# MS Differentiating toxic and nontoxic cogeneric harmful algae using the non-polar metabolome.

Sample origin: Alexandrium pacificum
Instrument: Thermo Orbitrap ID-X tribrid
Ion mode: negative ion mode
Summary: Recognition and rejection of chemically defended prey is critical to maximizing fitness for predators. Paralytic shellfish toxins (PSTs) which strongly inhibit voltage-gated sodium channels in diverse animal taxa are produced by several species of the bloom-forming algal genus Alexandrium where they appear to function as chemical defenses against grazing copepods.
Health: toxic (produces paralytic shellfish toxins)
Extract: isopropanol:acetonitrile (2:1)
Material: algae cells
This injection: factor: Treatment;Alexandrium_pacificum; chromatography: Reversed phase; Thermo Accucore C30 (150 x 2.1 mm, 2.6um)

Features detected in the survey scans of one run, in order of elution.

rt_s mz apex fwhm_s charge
318 830.592 1.7e5 6 -
318 997.519 1.6e5 7 -
318 764.581 1.5e5 5 -
318 1837.064 1.8e5 4 -
319 1725.108 6.6e5 4 1
319 664.309 3.5e5 4 -
319 1132.826 2.7e5 4 1
319 1067.507 2.4e5 4 1
319 1041.509 1.4e5 4 -
320 705.512 9.3e5 4 1
320 884.564 5.8e5 6 1
320 1570.037 5.7e5 3 1
320 801.565 3.4e5 5 1
320 1382.771 2.7e5 4 1
320 704.515 2.3e5 4 -
320 1069.666 1.7e5 3 1
320 1023.523 2.6e5 3 -
320 1696.084 2.5e5 3 1
320 1517.058 1.9e5 2 1
321 1479.043 3.8e5 3 1
321 831.559 2.5e5 3 1
321 789.626 2.3e5 5 1
321 722.503 2.0e5 3 -
321 691.661 1.8e5 8 1
321 684.488 1.8e5 4 -
322 787.552 7.0e5 3 1
322 905.652 5.0e5 4 1
322 797.500 5.0e5 5 -
322 1354.005 4.0e5 5 1
322 676.513 2.9e5 3 1
322 560.481 2.3e5 6 1
322 796.503 1.9e5 7 -
322 1429.064 1.8e5 2 -
322 606.591 1.8e5 10 -
322 598.497 1.8e5 4 -
322 662.536 1.5e5 4 -
322 614.517 1.5e5 3 -
322 820.618 1.5e5 4 -
322 900.658 7.2e5 6 1
322 800.626 6.1e5 6 1
322 775.558 5.1e5 4 1
322 1380.005 2.6e5 5 1
323 799.483 5.3e5 6 1
323 1121.934 4.9e5 4 1
323 255.233 4.1e5 5 1
323 798.503 2.8e5 5 1
323 948.682 2.2e5 8 -
323 985.544 2.0e5 2 -
323 694.524 1.6e5 4 1
324 675.476 8.7e5 7 1
324 667.515 3.8e5 5 1
324 779.725 3.5e5 7 1
324 507.443 2.3e5 6 -
324 1037.511 2.1e5 6 1
324 1019.663 1.4e5 12 1
325 1610.031 9.6e5 4 1
325 691.515 2.2e5 9 -
325 580.531 1.8e5 4 1
325 527.433 1.6e5 4 -
325 869.561 3.0e5 7 1
325 991.506 2.6e5 5 1
325 693.531 2.5e5 4 1
325 509.459 2.0e5 6 -
325 811.594 1.5e5 4 1
326 947.678 2.6e5 11 -
326 367.358 6.6e5 5 1
326 1007.865 5.7e5 4 1
326 1636.047 5.2e5 4 1
326 743.583 2.2e5 6 1
326 897.662 1.8e5 9 1
326 1608.050 1.8e5 3 -
326 468.286 1.5e5 3 -
326 1147.950 1.5e5 4 1
327 1041.582 4.1e5 6 1
327 1609.055 3.0e5 3 -
327 826.501 2.9e5 7 -
327 791.545 2.6e5 5 1
327 1163.381 2.0e5 5 -
327 453.395 1.5e5 6 -
327 923.511 1.5e5 5 -
327 701.492 8.9e5 5 1
327 467.284 5.0e5 6 1
327 858.595 1.9e5 4 1
328 1378.044 6.0e5 6 1
328 1033.881 5.5e5 5 1
328 1634.068 3.2e5 4 1
328 594.510 1.7e5 4 -
328 970.546 9.9e5 4 1
328 825.498 5.2e5 7 -
328 787.610 1.9e5 9 -
328 1380.021 1.6e5 5 1
329 707.656 2.5e5 8 1
329 735.589 2.2e5 5 1
329 733.672 1.7e5 23 -
329 887.626 1.6e5 4 1
330 1273.874 5.4e5 4 1
330 954.514 3.2e5 4 1
330 1618.037 2.5e5 3 1
330 577.520 2.2e5 11 -
330 789.625 1.8e5 4 -
330 995.663 1.7e5 11 -
330 689.645 1.4e5 6 -
330 1504.091 3.1e5 4 1
330 761.605 2.0e5 6 -
331 1630.136 1.8e5 4 1
331 521.495 1.7e5 17 -
331 854.558 1.5e5 6 1
331 174.956 1.5e5 7 -
331 827.539 7.7e5 5 1
331 880.579 3.7e5 5 -
331 823.515 1.9e5 6 1
331 248.961 1.9e5 4 -
331 1406.038 1.5e5 5 1
332 951.545 4.0e5 5 1
332 1027.725 1.6e5 8 -
333 694.563 7.5e5 6 1
333 884.564 7.1e5 6 1
333 345.104 2.0e5 8 -
334 791.641 1.6e5 8 -
334 808.540 1.5e5 4 -
334 799.582 2.7e5 4 1
334 696.472 1.5e5 3 -
335 697.468 4.5e5 3 1
335 645.495 2.6e5 6 1
335 856.607 1.6e5 6 1
336 789.565 1.0e6 4 1
336 691.500 8.6e5 4 1
336 1153.942 7.5e5 4 1
336 719.594 4.1e5 6 1
336 745.599 3.4e5 4 1
336 757.562 2.0e5 7 1
336 1097.695 1.5e5 4 1
336 745.610 6.2e5 4 1
336 787.594 4.4e5 4 1
336 1179.941 4.1e5 3 1
336 1152.946 2.0e5 4 -
336 1077.741 1.8e5 8 1
336 677.572 1.5e5 4 -
337 585.473 3.8e5 5 1
337 1448.047 1.9e5 3 1
337 672.534 1.6e5 4 1
337 610.541 2.2e5 4 -
338 535.474 5.9e5 6 1
338 805.620 3.3e5 6 1
338 1015.976 3.0e5 5 1
338 674.503 2.1e5 4 1
338 581.478 1.6e5 6 1
338 1205.957 1.5e5 4 1
338 1860.380 4.3e5 4 1
338 998.550 3.3e5 6 1
338 1179.959 3.2e5 4 1
338 665.499 1.5e5 8 -
339 942.660 3.1e5 7 1
339 997.693 2.4e5 5 1
339 1121.695 2.4e5 4 1
339 611.489 9.0e5 4 1
339 881.652 2.1e5 5 1
339 591.535 1.9e5 8 -
339 1177.982 1.6e5 3 -
340 1205.974 4.1e5 3 1
340 691.661 2.3e5 7 -
340 733.610 2.0e5 5 -
340 841.657 1.8e5 8 1
340 721.672 1.7e5 4 -
340 734.614 1.6e5 5 -
341 759.626 3.2e5 4 1
341 691.552 2.8e5 4 1
341 1231.973 1.6e5 4 1
341 735.687 1.5e5 6 -
341 745.578 6.0e5 4 1
341 691.599 5.7e5 5 1
341 737.536 4.8e5 4 1
341 293.176 4.6e5 17 -
341 987.490 3.8e5 4 1
341 847.646 2.9e5 4 1
341 1088.664 1.9e5 8 1
341 750.550 1.6e5 8 -
342 515.472 8.0e5 4 1
342 1247.311 4.6e5 3 1
342 807.578 3.6e5 4 1
342 708.578 3.6e5 5 1
342 595.542 2.9e5 4 1
342 1032.018 2.7e5 3 1
342 781.543 2.7e5 4 1
342 717.615 2.3e5 6 -
342 705.677 2.0e5 4 1
342 1218.039 1.7e5 4 1
342 687.520 1.7e5 3 1
342 663.629 7.0e5 4 1
342 751.584 6.6e5 4 1
342 639.477 5.1e5 4 1
342 593.487 3.5e5 4 1
342 705.512 3.3e5 6 1
342 703.661 2.5e5 5 1
342 542.492 1.9e5 4 -
342 727.507 1.7e5 4 1
342 547.399 1.5e5 3 -
342 736.573 1.4e5 3 -
343 893.508 9.2e5 4 1
343 565.405 2.7e5 3 1
343 1135.735 1.4e5 2 1
343 731.528 5.5e5 6 1
343 767.571 3.6e5 3 1
343 845.588 2.7e5 4 1
343 1490.058 2.6e5 2 1
343 591.404 1.8e5 4 -
343 564.408 1.7e5 3 -
344 891.578 2.9e5 4 1
344 1716.143 1.9e5 4 1
344 730.531 1.5e5 5 -
344 1676.082 1.5e5 4 1
344 1627.066 3.9e5 3 1
344 1626.064 2.3e5 4 -
344 723.484 1.9e5 6 -
345 173.436 2.0e5 7 -
345 799.515 1.7e5 4 1
345 1832.051 1.4e5 3 1
346 973.512 6.7e5 6 1
346 976.512 2.6e5 4 1
346 1672.914 2.3e5 5 1
346 1898.089 1.9e5 5 1
346 801.498 1.4e5 3 -
346 848.348 6.0e5 5 1
346 1054.530 3.8e5 4 1
346 1000.530 2.4e5 4 1
347 1119.515 2.3e5 6 1
347 691.500 2.3e5 5 1
347 1095.522 1.5e5 3 -
347 705.579 9.4e5 6 1
347 1897.085 1.6e5 4 -
348 173.435 2.0e5 3 -
348 1670.139 1.8e5 6 1
348 1549.084 2.7e5 4 1
349 724.519 5.4e5 4 1
349 678.529 3.4e5 4 1
349 778.561 1.9e5 5 1
349 825.604 1.7e5 8 -
349 988.709 4.1e5 4 1
349 783.520 1.6e5 3 1
350 715.533 3.8e5 4 1
350 789.565 3.3e5 6 1
350 799.582 2.5e5 5 1
350 173.436 1.5e5 16 -
351 804.576 7.6e5 6 1
351 749.499 5.2e5 4 1
351 749.605 4.7e5 6 1
351 600.512 2.6e5 4 1
351 796.540 1.9e5 5 1
351 1662.872 2.6e5 5 1
351 1576.047 2.4e5 5 1
352 750.550 2.0e5 4 1
352 775.621 4.4e5 5 1
352 967.509 2.4e5 5 1
353 1258.005 5.5e5 4 1
353 551.517 4.2e5 6 1
353 637.505 3.3e5 4 1
353 1018.530 2.3e5 4 1
353 821.631 1.8e5 6 1
353 847.646 1.5e5 8 1
353 1123.710 2.8e5 4 1
353 672.534 2.7e5 5 1
353 627.476 2.2e5 4 1
353 156.981 2.0e5 8 -
353 977.710 1.4e5 7 1
354 777.600 4.7e5 5 1
354 159.975 4.5e5 8 -
354 657.531 1.7e5 4 -
355 830.592 9.4e5 5 1
355 707.527 4.8e5 5 1
355 699.568 4.3e5 4 1
356 708.578 2.2e5 6 1
356 1033.666 1.7e5 5 1
356 1047.694 1.5e5 15 1
356 883.523 3.4e5 4 1
356 1346.749 1.6e5 6 1
357 1382.750 2.1e5 6 1
357 709.562 3.1e5 6 1
357 955.544 1.7e5 4 1
358 986.707 2.3e5 5 1
359 1255.702 5.4e5 6 1
360 633.619 7.6e5 18 1
360 817.657 5.4e5 6 1
360 679.552 2.0e5 5 1
361 1073.697 2.2e5 4 1
361 667.515 4.8e5 8 1
361 731.527 2.2e5 6 1
362 843.672 2.2e5 6 1
362 719.553 1.7e5 8 -
362 815.641 1.5e5 11 -
362 455.014 1.4e5 14 -
363 785.536 3.1e5 4 1
365 719.594 9.4e5 5 1
365 1147.713 3.4e5 6 1
365 749.605 1.8e5 7 1
365 493.427 1.6e5 6 -
365 1101.741 1.5e5 4 1
365 983.540 3.2e5 3 1
365 291.008 1.5e5 29 -
365 905.593 1.4e5 4 1
366 749.499 1.9e5 9 -
366 900.681 1.7e5 6 -
366 859.603 1.5e5 4 1
367 791.616 9.3e5 4 1
367 248.961 4.3e5 9 -
367 663.630 3.8e5 22 1
367 823.646 2.4e5 4 1
367 373.010 2.2e5 30 -
367 781.587 1.5e5 5 -
367 883.667 7.9e5 4 1
367 716.552 4.4e5 5 -
367 654.500 3.7e5 4 1
367 566.551 3.6e5 2 1
367 723.484 2.5e5 6 1
367 873.662 2.1e5 7 1
367 637.505 1.6e5 3 -
367 690.568 1.6e5 9 -
368 1180.117 4.2e5 3 1
368 819.672 2.8e5 8 1
368 899.678 1.9e5 7 -
368 847.631 1.7e5 6 1
368 1261.091 1.6e5 3 1
368 629.547 5.0e5 4 1
368 638.553 3.7e5 4 1
368 670.563 2.9e5 4 1
369 716.583 1.6e5 9 1
369 898.579 3.4e5 5 1
370 599.529 4.0e5 6 1
370 1431.878 1.8e5 7 1
370 1579.131 1.8e5 4 1
370 323.013 1.6e5 16 -
370 678.648 1.5e5 8 -
371 677.545 7.9e5 6 1
371 1057.613 2.0e5 5 1
371 626.547 1.7e5 5 1
372 764.566 5.9e5 6 1
372 707.527 4.7e5 6 1
372 1334.749 2.7e5 4 1
372 1014.572 2.5e5 6 1
372 686.549 2.3e5 5 1
372 1576.130 1.5e5 3 1
372 1079.559 1.5e5 5 1
372 810.556 5.8e5 4 1
373 933.683 7.5e5 6 1
373 1396.765 2.1e5 5 1
374 935.518 2.4e5 6 1
374 391.001 1.6e5 37 -
375 1321.329 3.6e5 4 1
375 959.699 1.8e5 4 1
375 715.646 1.9e5 4 1
375 1047.682 1.6e5 5 1
376 828.657 1.8e5 4 1
376 695.547 1.6e5 5 1
377 996.676 3.7e5 4 1
377 692.340 2.8e5 5 1
377 1073.709 2.0e5 13 -
377 825.662 1.9e5 6 -
378 771.615 4.5e5 5 1
379 825.531 5.5e5 5 1
379 827.514 3.4e5 5 1
379 783.559 2.3e5 6 1
379 1656.030 9.3e5 3 1
379 992.488 8.3e5 4 1
379 1101.468 4.1e5 4 1
379 713.536 3.6e5 3 1
379 977.462 2.5e5 5 1
379 797.630 2.0e5 4 1
379 765.600 1.7e5 5 1
379 824.534 1.5e5 4 -
379 703.507 1.5e5 5 -
380 791.616 5.9e5 4 1
380 756.547 5.4e5 6 -
381 509.459 2.1e5 6 -
381 1479.981 1.7e5 3 1
382 731.528 3.0e5 4 1
382 819.672 1.8e5 6 -
382 899.678 1.7e5 12 -
383 813.598 2.9e5 4 1
383 931.500 2.3e5 5 1
383 851.641 2.2e5 6 1
383 1281.831 9.3e5 4 1
383 1147.746 4.7e5 5 1
383 1349.820 1.5e5 4 1
384 818.592 3.6e5 4 1
385 1013.575 5.6e5 4 -
385 1071.715 2.6e5 4 1
385 1141.686 1.8e5 4 1
385 1094.801 1.7e5 4 1
386 815.626 6.4e5 4 1
386 1031.440 5.6e5 6 1
386 1254.793 1.7e5 4 1
386 549.527 1.6e5 11 -
387 1210.005 6.4e5 3 1
387 799.646 5.8e5 4 1
387 293.176 5.2e5 19 -
387 725.499 5.1e5 3 1
387 1025.587 3.5e5 3 1
387 1236.004 2.5e5 2 1
387 819.745 1.6e5 11 1
387 1017.773 1.5e5 7 -
387 809.642 1.5e5 4 -
